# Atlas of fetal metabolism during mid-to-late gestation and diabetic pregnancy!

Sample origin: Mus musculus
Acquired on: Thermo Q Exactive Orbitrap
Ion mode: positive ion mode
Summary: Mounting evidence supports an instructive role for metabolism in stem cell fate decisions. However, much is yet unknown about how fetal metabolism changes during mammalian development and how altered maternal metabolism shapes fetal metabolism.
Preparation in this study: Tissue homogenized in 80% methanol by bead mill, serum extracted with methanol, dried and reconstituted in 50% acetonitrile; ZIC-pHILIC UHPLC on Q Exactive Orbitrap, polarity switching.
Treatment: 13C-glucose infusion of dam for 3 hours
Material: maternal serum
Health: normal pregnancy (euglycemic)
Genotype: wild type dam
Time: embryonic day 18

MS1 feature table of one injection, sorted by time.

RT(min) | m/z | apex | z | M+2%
16.95 | 160.848 | 1.8e5 | - | -
16.95 | 472.785 | 1.4e5 | - | -
16.95 | 718.723 | 1.3e5 | - | -
16.95 | 758.741 | 1.3e5 | - | -
16.95 | 614.757 | 1.3e5 | - | -
16.95 | 796.696 | 1.2e5 | - | -
16.95 | 488.759 | 1.2e5 | - | -
16.95 | 634.741 | 1.1e5 | - | -
16.95 | 444.770 | 1.1e5 | - | -
16.95 | 598.784 | 1.0e5 | - | -
16.95 | 734.697 | 9.9e4 | - | -
16.95 | 492.819 | 9.9e4 | - | -
16.95 | 510.741 | 8.8e4 | - | -
16.95 | 124.944 | 8.3e4 | - | -
16.95 | 514.801 | 8.2e4 | - | -
16.95 | 390.800 | 7.2e4 | - | -
16.95 | 676.758 | 6.1e4 | - | -
16.95 | 698.740 | 5.8e4 | - | -
16.95 | 452.800 | 5.6e4 | - | -
16.95 | 78.964 | 5.4e4 | - | -
16.95 | 78.949 | 5.3e4 | - | -
16.95 | 204.890 | 5.2e4 | - | -
16.95 | 78.937 | 4.6e4 | - | -
16.95 | 656.722 | 4.2e4 | - | -
16.95 | 678.707 | 4.1e4 | - | -
16.95 | 202.917 | 4.1e4 | - | -
16.95 | 81.988 | 3.2e4 | - | -
16.95 | 272.032 | 2.7e4 | - | -
17.00 | 528.777 | 3.3e5 | - | -
17.00 | 628.733 | 2.9e5 | - | -
17.00 | 79.990 | 2.9e5 | - | -
17.00 | 674.759 | 2.1e5 | - | -
17.00 | 466.777 | 2.0e5 | - | -
17.00 | 690.733 | 2.0e5 | - | -
17.00 | 324.829 | 1.9e5 | - | -
17.00 | 712.715 | 1.9e5 | - | -
17.00 | 404.776 | 1.8e5 | - | -
17.00 | 384.792 | 1.6e5 | - | -
17.00 | 550.759 | 1.4e5 | - | -
17.00 | 340.803 | 1.3e5 | - | -
17.00 | 508.793 | 1.2e5 | - | -
17.00 | 812.671 | 1.2e5 | - | -
17.00 | 774.715 | 1.1e5 | - | -
17.00 | 630.731 | 1.0e5 | - | -
17.00 | 112.980 | 1.0e5 | - | -
17.00 | 530.776 | 1.0e5 | - | -
17.00 | 408.837 | 1.0e5 | - | -
17.00 | 790.689 | 8.9e4 | - | -
17.00 | 300.849 | 8.5e4 | - | -
17.00 | 650.714 | 8.4e4 | - | -
17.00 | 896.652 | 7.9e4 | - | -
17.00 | 714.714 | 7.4e4 | - | -
17.00 | 504.733 | 6.9e4 | - | -
17.00 | 468.775 | 6.7e4 | - | -
17.00 | 692.732 | 6.6e4 | - | -
17.00 | 200.817 | 5.8e4 | - | -
17.00 | 200.969 | 5.1e4 | - | -
17.00 | 610.750 | 4.8e4 | - | -
17.00 | 526.714 | 4.7e4 | - | -
17.00 | 286.835 | 4.5e4 | - | -
17.00 | 124.097 | 3.7e4 | - | -
17.00 | 162.892 | 3.0e4 | - | -
17.00 | 164.903 | 2.4e4 | - | -
17.05 | 644.707 | 2.6e5 | - | -
17.05 | 544.751 | 2.4e5 | - | -
17.05 | 160.956 | 2.1e5 | - | -
17.05 | 160.880 | 2.1e5 | - | -
17.05 | 160.894 | 1.9e5 | - | -
17.05 | 160.895 | 1.7e5 | - | -
17.05 | 728.688 | 1.6e5 | - | -
17.05 | 222.901 | 1.6e5 | - | -
17.05 | 424.811 | 1.5e5 | - | -
17.05 | 164.897 | 1.3e5 | - | -
17.05 | 144.975 | 1.3e5 | - | -
17.05 | 706.707 | 1.3e5 | - | -
17.05 | 482.751 | 1.1e5 | - | -
17.05 | 646.705 | 1.1e5 | - | -
17.05 | 420.750 | 9.7e4 | - | -
17.05 | 566.733 | 9.5e4 | - | -
17.05 | 546.749 | 8.1e4 | - | -
17.05 | 828.644 | 7.7e4 | - | -
17.05 | 730.687 | 6.8e4 | - | -
17.05 | 806.662 | 6.8e4 | - | -
17.05 | 582.706 | 6.3e4 | - | -
17.05 | 750.670 | 6.2e4 | - | -
17.05 | 220.863 | 5.9e4 | - | -
17.05 | 746.661 | 5.8e4 | - | -
17.05 | 406.774 | 5.7e4 | - | -
17.05 | 302.809 | 5.7e4 | - | -
17.05 | 666.689 | 5.6e4 | - | -
17.05 | 708.705 | 5.6e4 | - | -
17.05 | 928.601 | 5.4e4 | - | -
17.05 | 912.626 | 5.4e4 | - | -
17.05 | 460.742 | 5.2e4 | - | -
17.05 | 766.643 | 5.0e4 | - | -
17.05 | 792.686 | 4.5e4 | - | -
17.05 | 484.749 | 4.3e4 | - | -
17.05 | 200.864 | 4.1e4 | - | -
17.05 | 264.853 | 4.1e4 | - | -
17.05 | 626.724 | 4.1e4 | - | -
17.05 | 94.927 | 3.9e4 | - | -
17.05 | 830.642 | 3.6e4 | - | -
17.05 | 238.891 | 2.7e4 | - | -
17.05 | 156.945 | 2.7e4 | - | -
17.11 | 522.769 | 3.6e5 | - | -
17.11 | 438.787 | 3.3e5 | - | -
17.11 | 622.725 | 3.1e5 | 1 | 48
17.11 | 398.769 | 2.7e5 | - | -
17.11 | 140.917 | 2.3e5 | - | -
17.11 | 354.779 | 2.2e5 | - | -
17.11 | 160.846 | 2.0e5 | - | -
17.11 | 160.954 | 1.8e5 | - | -
17.11 | 462.767 | 1.8e5 | - | -
17.11 | 176.812 | 1.4e5 | - | -
17.11 | 660.680 | 1.3e5 | - | -
17.11 | 524.767 | 1.3e5 | - | -
17.11 | 400.767 | 1.2e5 | - | -
17.11 | 560.725 | 1.1e5 | - | -
17.11 | 176.867 | 1.1e5 | - | -
17.11 | 176.936 | 1.0e5 | - | -
17.11 | 744.662 | 1.0e5 | - | -
17.11 | 240.873 | 9.3e4 | - | -
17.11 | 94.905 | 7.9e4 | - | -
17.11 | 722.681 | 7.7e4 | - | -
17.11 | 356.777 | 7.4e4 | - | -
17.11 | 240.886 | 7.2e4 | - | -
17.11 | 94.940 | 6.8e4 | - | -
17.11 | 94.954 | 6.2e4 | - | -
17.11 | 662.679 | 5.9e4 | - | -
17.11 | 562.722 | 5.8e4 | - | -
17.11 | 498.725 | 5.0e4 | - | -
17.11 | 176.865 | 4.9e4 | - | -
17.11 | 176.939 | 4.8e4 | - | -
17.11 | 724.679 | 4.1e4 | - | -
17.11 | 436.724 | 4.0e4 | - | -
17.11 | 364.809 | 3.4e4 | - | -
17.11 | 183.919 | 3.4e4 | - | -
17.11 | 178.809 | 3.1e4 | - | -
17.11 | 520.707 | 2.7e4 | - | -
17.11 | 726.682 | 2.7e4 | - | -
17.11 | 846.617 | 2.6e4 | - | -
17.11 | 178.865 | 2.6e4 | - | -
17.11 | 236.837 | 2.5e4 | - | -
17.11 | 866.598 | 2.2e4 | - | -
17.16 | 180.871 | 2.3e5 | - | -
17.16 | 476.743 | 2.0e5 | - | -
17.16 | 234.839 | 2.0e5 | - | -
17.16 | 316.784 | 1.8e5 | - | -
17.16 | 538.743 | 1.4e5 | - | -
17.16 | 440.785 | 1.2e5 | - | -
17.16 | 414.743 | 9.0e4 | - | -
17.16 | 478.741 | 8.4e4 | - | -
17.16 | 540.741 | 7.4e4 | - | -
17.16 | 640.697 | 6.7e4 | - | -
17.16 | 370.753 | 5.9e4 | - | -
17.16 | 280.827 | 4.5e4 | - | -
17.16 | 416.741 | 4.0e4 | - | -
17.16 | 822.636 | 3.9e4 | - | -
17.16 | 98.926 | 3.8e4 | - | -
17.16 | 178.899 | 3.2e4 | - | -
17.16 | 380.783 | 3.1e4 | - | -
17.16 | 762.634 | 2.8e4 | - | -
17.16 | 421.172 | 2.4e4 | - | -
17.16 | 130.952 | 2.4e4 | - | -
17.16 | 578.696 | 2.2e4 | - | -
17.22 | 638.699 | 1.3e5 | - | -
17.22 | 176.850 | 1.3e5 | - | -
17.22 | 94.920 | 6.8e4 | - | -
17.22 | 143.926 | 6.5e4 | - | -
17.22 | 277.094 | 5.3e4 | - | -
17.22 | 760.636 | 4.4e4 | - | -
17.22 | 676.654 | 4.4e4 | - | -
17.22 | 576.698 | 4.1e4 | - | -
17.22 | 152.920 | 3.8e4 | - | -
17.22 | 738.654 | 3.8e4 | - | -
17.22 | 176.886 | 3.8e4 | - | -
17.22 | 178.847 | 2.8e4 | - | -
17.22 | 199.893 | 2.7e4 | - | -
17.22 | 372.751 | 2.7e4 | - | -
17.22 | 102.055 | 2.3e4 | - | -
17.22 | 776.610 | 2.2e4 | - | -
17.22 | 254.864 | 2.2e4 | - | -
17.22 | 104.009 | 2.0e4 | - | -
17.22 | 862.591 | 1.8e4 | - | -
17.22 | 166.107 | 1.5e4 | - | -
17.28 | 288.006 | 1.0e5 | - | -
17.28 | 243.980 | 9.0e4 | - | -
17.28 | 89.069 | 5.9e4 | - | -
17.28 | 232.040 | 3.7e4 | - | -
17.28 | 172.919 | 3.2e4 | - | -
17.28 | 194.876 | 3.1e4 | - | -
17.28 | 678.653 | 2.8e4 | - | -
17.28 | 740.653 | 2.2e4 | - | -
17.28 | 290.004 | 2.0e4 | - | -
17.28 | 838.610 | 1.7e4 | - | -
17.28 | 216.909 | 1.5e4 | - | -
17.28 | 281.838 | 1.2e4 | - | -
17.28 | 129.127 | 1.1e4 | - | -
17.33 | 198.922 | 5.9e4 | - | -
17.33 | 137.980 | 4.9e4 | - | -
17.33 | 234.865 | 2.9e4 | - | -
17.33 | 153.957 | 1.7e4 | - | -
17.33 | 778.608 | 1.7e4 | - | -
17.33 | 840.608 | 1.5e4 | - | -
17.33 | 878.565 | 1.3e4 | - | -
17.33 | 245.978 | 1.2e4 | - | -
17.33 | 129.091 | 8.8e3 | - | -
17.39 | 876.566 | 1.4e4 | - | -
17.39 | 157.979 | 1.3e4 | - | -
17.39 | 106.086 | 1.1e4 | - | -
17.39 | 129.066 | 7.6e3 | - | -
17.45 | 192.159 | 2.2e4 | - | -
17.51 | 212.011 | 1.6e4 | - | -
17.51 | 226.097 | 4.3e3 | - | -
17.57 | 212.060 | 2.3e4 | - | -
17.57 | 144.982 | 2.3e4 | - | -
17.57 | 332.788 | 5.2e3 | - | -
17.63 | 212.127 | 2.6e4 | - | -
17.63 | 212.108 | 8.4e3 | - | -
17.63 | 372.777 | 6.3e3 | - | -
17.63 | 118.120 | 5.8e3 | - | -
17.63 | 173.153 | 5.8e3 | - | -
17.68 | 356.803 | 1.2e4 | - | -
17.68 | 320.836 | 1.1e4 | - | -
17.68 | 228.195 | 9.3e3 | - | -
17.68 | 108.081 | 4.6e3 | - | -
17.75 | 212.178 | 2.6e4 | - | -
17.75 | 238.890 | 1.7e4 | - | -
17.75 | 274.857 | 1.6e4 | - | -
17.75 | 422.775 | 9.0e3 | - | -
17.75 | 316.814 | 9.0e3 | - | -
17.75 | 268.863 | 7.2e3 | - | -
17.75 | 137.081 | 6.9e3 | - | -
17.75 | 277.198 | 6.9e3 | - | -
17.75 | 146.165 | 6.8e3 | - | -
17.75 | 372.829 | 5.4e3 | - | -
17.75 | 112.076 | 4.1e3 | - | -
17.80 | 266.865 | 4.5e4 | - | -
17.80 | 218.891 | 3.4e4 | - | -
17.80 | 258.884 | 2.4e4 | - | -
17.80 | 328.865 | 2.2e4 | - | -
17.80 | 212.103 | 1.6e4 | - | -
17.80 | 350.847 | 1.2e4 | - | -
17.80 | 300.840 | 1.2e4 | - | -
17.80 | 196.878 | 1.1e4 | - | -
17.80 | 220.889 | 1.1e4 | - | -
17.80 | 406.801 | 1.0e4 | - | -
17.80 | 208.938 | 9.3e3 | - | -
17.80 | 290.883 | 8.1e3 | - | -
17.80 | 394.845 | 8.0e3 | - | -
17.80 | 200.935 | 7.4e3 | - | -
17.80 | 244.924 | 7.0e3 | - | -
17.80 | 260.882 | 6.3e3 | - | -
17.80 | 500.868 | 5.9e3 | - | -
17.80 | 235.117 | 5.5e3 | - | -
17.80 | 152.070 | 4.8e3 | - | -
17.80 | 212.940 | 4.7e3 | - | -
17.87 | 184.920 | 9.8e4 | - | -
17.87 | 142.026 | 2.7e4 | - | -
17.87 | 156.945 | 2.3e4 | - | -
17.87 | 234.869 | 1.8e4 | - | -
17.87 | 222.916 | 1.4e4 | - | -
17.87 | 272.032 | 1.3e4 | - | -
17.87 | 390.826 | 8.3e3 | - | -
17.87 | 235.956 | 7.7e3 | - | -
17.87 | 334.873 | 7.6e3 | - | -
17.87 | 412.847 | 7.5e3 | - | -
17.87 | 290.909 | 7.4e3 | - | -
17.87 | 266.906 | 6.9e3 | - | -
17.87 | 196.938 | 6.2e3 | - | -
17.87 | 228.006 | 6.1e3 | - | -
17.87 | 454.811 | 5.1e3 | - | -
17.87 | 152.972 | 5.1e3 | - | -
17.93 | 202.918 | 5.1e4 | 1 | 21
17.93 | 212.014 | 3.0e4 | - | -
17.93 | 136.946 | 2.6e4 | - | -
17.93 | 250.891 | 2.4e4 | - | -
17.93 | 242.910 | 2.4e4 | - | -
17.93 | 178.903 | 2.0e4 | - | -
17.93 | 180.904 | 1.4e4 | - | -
17.93 | 312.891 | 1.4e4 | - | -
17.93 | 218.042 | 1.3e4 | - | -
17.93 | 308.881 | 1.3e4 | - | -
17.93 | 158.922 | 1.3e4 | - | -
17.93 | 234.922 | 1.0e4 | - | -
17.93 | 211.957 | 8.9e3 | - | -
17.93 | 122.027 | 7.7e3 | - | -
17.93 | 228.909 | 7.5e3 | - | -
17.93 | 212.136 | 7.0e3 | - | -
17.93 | 278.911 | 6.5e3 | - | -
17.93 | 224.128 | 5.7e3 | - | -
17.93 | 118.050 | 5.3e3 | - | -
17.93 | 138.944 | 5.3e3 | - | -
17.93 | 201.123 | 5.3e3 | - | -
17.93 | 322.902 | 5.2e3 | - | -
17.93 | 244.907 | 5.2e3 | - | -
17.93 | 374.851 | 4.9e3 | - | -
17.93 | 396.873 | 4.9e3 | - | -
17.93 | 213.184 | 4.6e3 | - | -
17.98 | 209.068 | 6.5e4 | 1 | 7
17.98 | 218.895 | 2.3e4 | - | -
17.98 | 289.933 | 1.3e4 | - | -
17.98 | 284.866 | 1.2e4 | - | -
17.98 | 356.889 | 9.1e3 | - | -
17.98 | 147.076 | 8.5e3 | - | -
17.98 | 290.917 | 6.7e3 | - | -
18.05 | 168.946 | 5.4e4 | - | -
18.05 | 175.119 | 2.0e4 | - | -
18.05 | 378.872 | 1.1e4 | - | -
18.05 | 312.899 | 9.3e3 | - | -
18.05 | 219.929 | 9.2e3 | - | -
18.05 | 438.838 | 8.8e3 | - | -
18.05 | 187.096 | 5.3e3 | - | -
18.05 | 198.123 | 4.8e3 | - | -
18.16 | 206.943 | 9.3e3 | - | -
18.16 | 390.876 | 8.7e3 | - | -
18.16 | 180.964 | 5.9e3 | - | -
18.16 | 250.933 | 5.5e3 | - | -
18.16 | 447.346 | 4.3e3 | - | -
18.16 | 200.164 | 4.0e3 | - | -
18.16 | 484.894 | 3.8e3 | - | -
18.23 | 234.917 | 1.1e4 | - | -
18.23 | 292.907 | 7.9e3 | - | -
18.23 | 296.917 | 6.8e3 | - | -
18.28 | 226.936 | 2.1e4 | - | -
18.28 | 157.097 | 6.6e3 | - | -
18.28 | 367.910 | 5.7e3 | - | -
18.28 | 400.880 | 5.1e3 | - | -
18.28 | 84.081 | 4.7e3 | - | -
18.28 | 138.055 | 4.3e3 | - | -
18.28 | 211.169 | 4.2e3 | - | -
18.35 | 128.953 | 1.0e5 | - | -
18.35 | 202.921 | 2.6e4 | - | -
18.35 | 184.961 | 7.5e3 | - | -
18.35 | 434.867 | 7.2e3 | - | -
18.35 | 296.050 | 5.7e3 | - | -
18.35 | 274.935 | 5.3e3 | - | -
18.35 | 218.182 | 4.7e3 | - | -
18.40 | 186.944 | 5.4e4 | 1 | -
18.40 | 122.081 | 4.0e4 | - | -
18.40 | 140.971 | 2.7e4 | - | -
18.40 | 228.950 | 9.7e3 | - | -
18.40 | 234.206 | 4.2e3 | - | -
18.40 | 139.075 | 4.2e3 | - | -
18.40 | 136.043 | 3.8e3 | - | -
18.47 | 212.105 | 2.7e4 | - | -
18.47 | 260.912 | 4.3e3 | - | -
18.47 | 241.085 | 3.8e3 | - | -
18.53 | 212.014 | 3.7e4 | - | -
18.53 | 164.930 | 1.5e4 | - | -
18.53 | 268.893 | 9.2e3 | - | -
18.53 | 362.896 | 8.6e3 | - | -
18.53 | 161.998 | 4.7e3 | - | -
18.53 | 358.887 | 4.3e3 | - | -
18.53 | 209.194 | 4.2e3 | - | -
18.58 | 212.174 | 2.5e4 | - | -
18.58 | 422.862 | 8.6e3 | - | -
18.58 | 133.097 | 6.8e3 | - | -
18.58 | 171.089 | 4.3e3 | - | -
18.58 | 193.143 | 4.2e3 | - | -
18.58 | 177.086 | 4.0e3 | - | -
18.58 | 151.086 | 3.8e3 | - | -
18.65 | 142.948 | 2.5e4 | - | -
18.65 | 212.054 | 8.8e3 | - | -
18.65 | 117.066 | 6.0e3 | - | -
18.65 | 161.050 | 4.5e3 | - | -
18.70 | 244.933 | 4.3e3 | - | -
18.70 | 188.164 | 4.3e3 | - | -
18.76 | 212.129 | 3.8e4 | - | -
18.76 | 118.100 | 5.5e3 | - | -
18.76 | 186.123 | 5.1e3 | - | -
18.76 | 198.112 | 4.5e3 | - | -
18.76 | 122.096 | 4.1e3 | - | -
18.88 | 258.928 | 5.8e3 | - | -
18.94 | 220.925 | 5.6e3 | - | -
18.94 | 222.920 | 3.8e3 | - | -
19.00 | 198.961 | 8.1e3 | - | -
19.00 | 406.886 | 7.1e3 | - | -
19.00 | 221.023 | 5.0e3 | - | -
19.00 | 117.139 | 4.5e3 | - | -
19.00 | 421.321 | 4.3e3 | - | -
19.00 | 112.051 | 3.5e3 | - | -
19.06 | 212.074 | 1.1e4 | - | -
19.06 | 321.911 | 5.8e3 | - | -
19.06 | 155.143 | 5.2e3 | - | -
19.06 | 113.096 | 4.8e3 | - | -
19.06 | 298.921 | 4.5e3 | - | -
19.12 | 203.955 | 2.0e4 | - | -
19.12 | 218.948 | 1.9e4 | - | -
19.12 | 306.927 | 5.7e3 | - | -
19.12 | 200.164 | 4.2e3 | - | -
19.18 | 212.011 | 3.2e4 | - | -
19.18 | 262.937 | 6.4e3 | - | -
19.18 | 208.154 | 5.0e3 | - | -
19.24 | 102.013 | 7.3e3 | - | -
19.24 | 150.026 | 4.4e3 | - | -
19.24 | 198.123 | 3.9e3 | - | -
19.30 | 136.021 | 4.4e4 | - | -
19.30 | 226.097 | 4.4e3 | - | -
19.36 | 220.177 | 4.5e3 | - | -
